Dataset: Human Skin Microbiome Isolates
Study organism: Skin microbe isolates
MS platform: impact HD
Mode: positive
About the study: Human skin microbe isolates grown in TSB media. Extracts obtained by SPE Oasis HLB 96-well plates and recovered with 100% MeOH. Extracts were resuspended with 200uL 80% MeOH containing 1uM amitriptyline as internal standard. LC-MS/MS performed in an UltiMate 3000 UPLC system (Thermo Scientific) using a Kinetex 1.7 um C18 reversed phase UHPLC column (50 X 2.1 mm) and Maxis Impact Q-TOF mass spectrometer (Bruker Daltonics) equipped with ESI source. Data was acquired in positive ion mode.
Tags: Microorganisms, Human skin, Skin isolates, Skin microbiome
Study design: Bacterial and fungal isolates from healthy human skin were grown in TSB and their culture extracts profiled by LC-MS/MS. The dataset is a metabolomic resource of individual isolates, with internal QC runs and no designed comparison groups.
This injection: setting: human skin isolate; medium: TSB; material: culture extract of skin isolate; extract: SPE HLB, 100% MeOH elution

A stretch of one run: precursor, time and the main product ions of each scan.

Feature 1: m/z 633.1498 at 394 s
[167.036, 1]
[179.051, 1]
[181.067, 1]
[223.049, 5]
[224.049, 3]
[225.024, 2]
[252.865, 1]
[284.029, 1]
[285.011, 2]
[286.005, 2]
[299.048, 4]
[300.053, 1]
[301.047, 4]
[355.064, 1]
[356.057, 3]
[357.059, 6]
[358.060, 4]
[361.026, 1]
[431.079, 3]
[631.315, 1]
[631.358, 2]
[631.457, 2]
[633.150, 100]

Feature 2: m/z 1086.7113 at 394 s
[842.528, 1]
[973.622, 1]
[1082.668, 1]
[1083.682, 1]
[1086.712, 100]

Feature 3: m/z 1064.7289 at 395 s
[86.069, 10]
[199.161, 8]
[227.161, 30]
[229.103, 16]
[245.172, 16]
[326.235, 8]
[328.178, 17]
[342.195, 11]
[360.205, 15]
[380.272, 26]
[395.257, 9]
[398.283, 15]
[423.253, 10]
[441.265, 37]
[442.271, 10]
[455.283, 11]
[493.361, 20]
[508.347, 7]
[511.373, 29]
[554.353, 20]
[572.363, 10]
[606.444, 10]
[624.459, 29]
[625.463, 7]
[667.438, 9]
[685.452, 100]
[686.454, 35]
[687.457, 9]
[705.516, 7]
[723.519, 10]
[739.485, 10]
[838.556, 8]
[952.645, 11]
[1060.688, 38]
[1061.690, 20]
[1064.729, 79]

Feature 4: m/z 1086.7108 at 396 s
[463.254, 1]
[707.435, 1]
[1082.674, 1]
[1084.659, 1]
[1086.709, 100]

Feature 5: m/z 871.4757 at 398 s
[109.075, 2]
[194.985, 4]
[244.219, 2]
[256.944, 4]
[274.956, 69]
[275.965, 3]
[276.967, 2]
[299.247, 100]
[300.250, 17]
[301.252, 4]
[348.997, 5]
[555.204, 6]
[573.219, 80]
[574.218, 16]
[575.224, 6]
[871.477, 14]

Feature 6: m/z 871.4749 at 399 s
[109.077, 2]
[256.947, 13]
[274.957, 78]
[275.960, 4]
[276.959, 2]
[299.248, 100]
[300.251, 28]
[301.250, 4]
[348.997, 6]
[401.202, 3]
[493.249, 2]
[555.209, 6]
[573.218, 88]
[574.225, 22]
[575.226, 5]
[686.469, 3]
[708.470, 2]
[869.494, 3]
[871.471, 20]

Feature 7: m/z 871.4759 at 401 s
[125.108, 2]
[176.976, 3]
[256.947, 3]
[274.957, 65]
[275.960, 2]
[299.247, 100]
[300.249, 19]
[348.998, 7]
[401.198, 3]
[493.249, 3]
[555.208, 7]
[573.218, 89]
[574.223, 22]
[575.230, 6]
[869.493, 2]
[871.482, 16]

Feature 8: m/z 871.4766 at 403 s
[95.058, 2]
[109.077, 3]
[176.971, 3]
[194.987, 3]
[243.220, 4]
[256.946, 7]
[274.957, 72]
[275.969, 2]
[299.247, 100]
[300.251, 13]
[348.996, 8]
[493.247, 4]
[555.208, 5]
[573.216, 89]
[574.219, 24]
[575.224, 4]
[871.479, 22]

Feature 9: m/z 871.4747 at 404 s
[123.096, 2]
[194.986, 5]
[226.936, 2]
[256.946, 10]
[274.957, 59]
[276.958, 2]
[299.248, 89]
[300.251, 21]
[348.998, 3]
[401.205, 3]
[475.242, 2]
[555.215, 4]
[573.219, 100]
[574.223, 20]
[575.224, 5]
[867.627, 3]
[869.489, 2]
[869.572, 2]
[871.476, 26]

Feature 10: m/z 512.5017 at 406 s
[88.047, 7]
[102.066, 5]
[135.093, 5]
[184.872, 7]
[221.097, 5]
[228.217, 8]
[256.250, 100]
[257.254, 18]
[274.261, 9]
[283.251, 63]
[284.256, 26]
[311.287, 6]
[509.306, 4]
[510.351, 9]
[512.498, 46]

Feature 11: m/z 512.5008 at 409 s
[121.077, 6]
[123.022, 6]
[123.056, 8]
[228.217, 8]
[256.250, 100]
[257.256, 21]
[274.260, 11]
[283.253, 76]
[284.256, 13]
[295.098, 5]
[311.287, 12]
[312.284, 6]
[512.501, 65]

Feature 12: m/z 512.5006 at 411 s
[102.064, 5]
[123.058, 6]
[184.873, 7]
[223.078, 7]
[228.218, 9]
[237.095, 5]
[256.251, 100]
[257.252, 21]
[274.258, 10]
[283.251, 77]
[284.254, 14]
[311.283, 9]
[510.250, 4]
[512.498, 54]

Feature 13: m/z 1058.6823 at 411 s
[739.539, 7]
[1055.599, 23]
[1056.605, 11]
[1058.683, 100]

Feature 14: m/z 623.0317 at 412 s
[125.969, 5]
[245.925, 3]
[269.925, 5]
[274.919, 4]
[287.933, 3]
[289.931, 8]
[290.916, 4]
[291.929, 4]
[309.944, 4]
[311.938, 4]
[329.951, 4]
[331.945, 14]
[333.940, 4]
[349.956, 3]
[351.951, 11]
[352.938, 4]
[353.946, 5]
[371.960, 3]
[373.958, 6]
[393.965, 22]
[395.961, 6]
[411.975, 3]
[413.972, 12]
[415.967, 11]
[455.983, 18]
[457.978, 6]
[475.991, 23]
[477.985, 38]
[478.985, 5]
[540.004, 100]
[541.005, 8]
[558.015, 32]
[559.016, 3]
[623.032, 73]

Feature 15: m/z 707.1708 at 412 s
[167.960, 3]
[225.026, 3]
[284.803, 3]
[285.001, 3]
[287.182, 3]
[301.049, 3]
[356.061, 4]
[357.063, 4]
[371.162, 2]
[401.206, 3]
[431.082, 3]
[607.395, 4]
[703.416, 2]
[705.371, 5]
[705.477, 3]
[705.523, 3]
[707.170, 100]

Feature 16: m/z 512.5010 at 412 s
[95.058, 5]
[184.870, 7]
[228.216, 7]
[256.250, 94]
[257.256, 14]
[283.252, 100]
[284.257, 15]
[285.261, 6]
[295.140, 5]
[311.285, 11]
[509.260, 7]
[509.310, 10]
[510.264, 6]
[512.499, 56]

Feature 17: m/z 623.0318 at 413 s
[125.969, 5]
[245.922, 4]
[269.923, 5]
[274.921, 4]
[287.936, 5]
[289.931, 8]
[290.917, 5]
[291.927, 6]
[311.938, 4]
[329.948, 5]
[331.946, 14]
[333.937, 4]
[349.957, 4]
[351.951, 10]
[353.946, 4]
[373.956, 5]
[391.970, 4]
[393.964, 26]
[395.960, 7]
[411.974, 3]
[413.971, 19]
[415.967, 17]
[455.982, 21]
[457.979, 6]
[475.990, 24]
[477.986, 44]
[540.004, 100]
[541.005, 9]
[558.014, 34]
[623.031, 81]

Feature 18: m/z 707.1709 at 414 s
[184.873, 2]
[194.984, 2]
[223.049, 1]
[224.047, 1]
[225.036, 1]
[226.026, 1]
[226.936, 1]
[284.800, 1]
[284.999, 1]
[295.103, 1]
[297.070, 1]
[299.049, 2]
[355.062, 2]
[356.063, 2]
[357.067, 4]
[359.023, 1]
[360.017, 1]
[361.012, 3]
[371.094, 1]
[373.085, 1]
[423.187, 2]
[431.079, 1]
[466.220, 1]
[663.454, 1]
[703.536, 1]
[704.460, 2]
[705.385, 3]
[705.424, 2]
[705.500, 1]
[707.170, 100]

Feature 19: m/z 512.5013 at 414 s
[109.080, 7]
[123.015, 6]
[184.868, 10]
[193.064, 6]
[211.079, 5]
[228.216, 9]
[256.250, 100]
[257.254, 17]
[274.264, 10]
[283.252, 69]
[284.258, 17]
[509.259, 6]
[509.308, 7]
[510.312, 6]
[512.498, 49]

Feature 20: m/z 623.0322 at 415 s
[125.969, 5]
[269.924, 5]
[274.919, 4]
[287.937, 6]
[289.931, 8]
[290.916, 4]
[291.928, 5]
[311.937, 4]
[329.950, 4]
[331.944, 13]
[333.942, 5]
[349.956, 4]
[351.953, 10]
[352.936, 4]
[353.946, 5]
[373.955, 4]
[393.964, 25]
[395.961, 5]
[411.975, 4]
[413.971, 14]
[415.966, 15]
[455.984, 20]
[457.979, 6]
[475.989, 26]
[477.985, 37]
[478.989, 4]
[540.004, 100]
[541.007, 11]
[558.013, 33]
[623.032, 85]

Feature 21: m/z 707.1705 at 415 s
[158.943, 2]
[162.887, 2]
[184.871, 2]
[185.974, 2]
[194.984, 2]
[224.052, 2]
[225.027, 2]
[237.098, 2]
[284.998, 2]
[285.993, 2]
[286.997, 2]
[299.054, 3]
[301.046, 2]
[355.061, 3]
[356.062, 3]
[357.061, 6]
[551.327, 2]
[703.454, 2]
[704.456, 2]
[704.508, 2]
[705.384, 3]
[705.433, 3]
[705.483, 2]
[705.515, 2]
[707.170, 100]

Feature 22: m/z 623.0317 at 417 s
[125.969, 5]
[269.924, 5]
[274.922, 4]
[287.937, 7]
[289.930, 7]
[290.915, 4]
[291.929, 6]
[309.943, 4]
[311.937, 4]
[329.949, 5]
[331.945, 12]
[333.941, 6]
[351.951, 10]
[353.946, 8]
[373.956, 5]
[391.969, 6]
[393.964, 27]
[395.960, 5]
[413.971, 16]
[415.966, 17]
[455.983, 21]
[457.981, 8]
[475.990, 27]
[477.985, 38]
[478.979, 5]
[540.004, 100]
[541.007, 10]
[558.016, 33]
[623.031, 87]

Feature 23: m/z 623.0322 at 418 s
[125.969, 5]
[247.918, 3]
[269.925, 5]
[287.936, 5]
[289.932, 8]
[290.916, 5]
[291.926, 6]
[309.942, 4]
[311.939, 3]
[329.949, 4]
[331.944, 14]
[333.941, 3]
[349.954, 3]
[351.951, 10]
[353.948, 3]
[371.958, 4]
[373.955, 4]
[393.963, 24]
[395.957, 4]
[411.975, 4]
[413.971, 15]
[415.967, 12]
[455.984, 18]
[457.981, 7]
[475.990, 25]
[477.986, 37]
[478.981, 4]
[540.004, 100]
[541.005, 9]
[558.015, 31]
[559.020, 4]
[623.031, 74]

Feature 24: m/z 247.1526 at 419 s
[83.034, 4]
[98.035, 2]
[107.036, 5]
[120.059, 3]
[124.064, 100]
[125.066, 3]
[148.066, 28]
[149.069, 5]
[154.051, 4]
[165.094, 14]
[189.095, 4]

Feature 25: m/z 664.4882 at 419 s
[81.043, 3]
[85.073, 7]
[109.074, 3]
[115.063, 3]
[116.046, 2]
[123.093, 7]
[137.113, 3]
[207.192, 5]
[268.254, 4]
[283.252, 9]
[299.242, 5]
[309.264, 2]
[311.286, 18]
[351.297, 3]
[369.301, 3]
[383.132, 16]
[437.192, 3]
[439.197, 31]
[440.203, 11]
[441.209, 2]
[495.264, 100]
[496.267, 31]
[497.272, 6]
[523.468, 77]
[524.475, 28]
[525.476, 5]
[551.326, 55]
[552.331, 20]
[553.331, 6]
[601.526, 4]
[607.392, 25]
[608.395, 5]
[609.396, 4]
[661.473, 6]
[661.545, 4]
[662.550, 3]

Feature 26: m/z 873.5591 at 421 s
[181.064, 3]
[194.983, 3]
[256.943, 8]
[274.958, 52]
[275.962, 3]
[299.247, 85]
[300.250, 13]
[348.996, 4]
[533.261, 3]
[555.201, 5]
[573.219, 75]
[574.224, 23]
[575.224, 5]
[617.317, 7]
[659.359, 4]
[685.448, 4]
[871.472, 18]
[873.555, 100]

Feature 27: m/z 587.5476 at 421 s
[104.969, 3]
[179.052, 3]
[184.876, 3]
[209.062, 2]
[267.114, 3]
[322.914, 3]
[475.994, 3]
[519.261, 8]
[520.263, 4]
[558.015, 14]
[585.426, 3]
[585.479, 4]
[587.548, 100]

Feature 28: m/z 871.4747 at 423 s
[185.869, 4]
[194.985, 6]
[256.944, 18]
[274.956, 64]
[299.247, 89]
[300.251, 15]
[555.207, 5]
[556.209, 5]
[573.217, 100]
[574.223, 33]
[575.233, 5]
[617.315, 5]
[869.475, 8]
[871.479, 15]

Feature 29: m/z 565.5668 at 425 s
[184.872, 5]
[256.251, 4]
[267.261, 6]
[281.281, 12]
[282.267, 100]
[283.269, 19]
[284.279, 9]
[298.335, 4]
[299.291, 14]
[307.145, 5]
[309.315, 25]
[310.301, 99]
[311.303, 34]
[327.326, 11]
[328.332, 5]
[563.365, 14]
[563.422, 11]

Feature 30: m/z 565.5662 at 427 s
[90.949, 4]
[123.019, 4]
[184.870, 3]
[197.058, 3]
[265.164, 5]
[281.283, 13]
[282.267, 92]
[283.268, 19]
[284.282, 11]
[299.296, 14]
[300.304, 4]
[309.315, 11]
[310.301, 100]
[311.301, 19]
[312.305, 7]
[327.328, 19]
[328.326, 6]
[563.284, 4]
[563.344, 4]
[563.421, 9]
[565.568, 7]

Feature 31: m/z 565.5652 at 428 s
[158.946, 3]
[184.873, 4]
[197.060, 3]
[209.065, 3]
[265.167, 3]
[267.257, 4]
[277.170, 2]
[281.282, 19]
[282.267, 94]
[283.268, 24]
[284.286, 13]
[285.287, 3]
[299.295, 15]
[300.295, 3]
[309.315, 13]
[310.301, 100]
[311.301, 24]
[312.307, 5]
[327.328, 15]
[563.279, 3]
[563.316, 3]
[563.377, 4]
[563.428, 5]

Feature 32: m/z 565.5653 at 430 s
[184.869, 4]
[197.062, 2]
[267.254, 5]
[281.284, 16]
[282.266, 97]
[283.269, 24]
[284.282, 6]
[295.099, 3]
[298.334, 3]
[299.295, 23]
[300.299, 5]
[309.317, 19]
[310.300, 100]
[311.304, 22]
[312.324, 3]
[323.141, 2]
[327.327, 20]
[328.329, 7]
[335.171, 3]
[563.269, 4]
[563.378, 2]
[563.414, 3]
[563.456, 3]
[565.560, 3]

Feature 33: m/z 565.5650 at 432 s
[267.255, 4]
[281.283, 10]
[282.267, 100]
[283.271, 27]
[284.281, 5]
[298.340, 3]
[299.294, 14]
[300.297, 6]
[309.315, 14]
[310.300, 94]
[311.303, 26]
[312.310, 8]
[327.327, 22]
[328.333, 4]
[381.180, 2]
[563.266, 3]
[563.423, 4]
[565.562, 6]

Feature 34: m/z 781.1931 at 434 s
[105.045, 4]
[116.119, 14]
[117.125, 3]
[118.100, 4]
[124.063, 2]
[195.082, 2]
[223.050, 3]
[234.037, 3]
[286.987, 2]
[299.053, 6]
[300.051, 3]
[355.063, 3]
[356.064, 6]
[357.065, 8]
[359.020, 5]
[361.009, 3]
[371.095, 2]
[551.340, 2]
[587.539, 3]
[663.437, 2]
[663.471, 2]
[777.577, 3]
[778.568, 3]
[779.539, 5]
[779.671, 2]
[781.188, 100]

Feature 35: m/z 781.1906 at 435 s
[116.120, 18]
[118.099, 1]
[122.072, 4]
[124.065, 1]
[167.040, 2]
[223.048, 2]
[234.036, 2]
[239.083, 1]
[271.040, 1]
[284.997, 3]
[286.997, 1]
[299.047, 2]
[300.055, 3]
[301.044, 2]
[304.010, 1]
[355.060, 7]
[356.062, 4]
[357.058, 8]
[361.017, 2]
[362.019, 1]
[371.093, 2]
[372.093, 1]
[373.083, 2]
[374.091, 1]
[495.271, 2]
[551.328, 3]
[551.504, 2]
[607.390, 2]
[655.034, 1]
[711.414, 2]
[779.548, 1]
[781.191, 100]

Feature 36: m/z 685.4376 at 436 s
[163.988, 1]
[685.437, 100]

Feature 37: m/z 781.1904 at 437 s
[105.045, 14]
[116.119, 36]
[117.124, 5]
[118.098, 5]
[124.063, 6]
[166.907, 6]
[234.035, 5]
[299.051, 5]
[309.154, 5]
[356.060, 5]
[357.060, 7]
[495.259, 5]
[551.328, 6]
[552.322, 4]
[607.397, 4]
[664.451, 4]
[778.570, 4]
[779.372, 4]
[779.505, 8]
[781.191, 100]

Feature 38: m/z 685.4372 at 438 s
[685.437, 100]

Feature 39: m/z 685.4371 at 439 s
[685.437, 100]

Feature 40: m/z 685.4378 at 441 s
[685.437, 100]
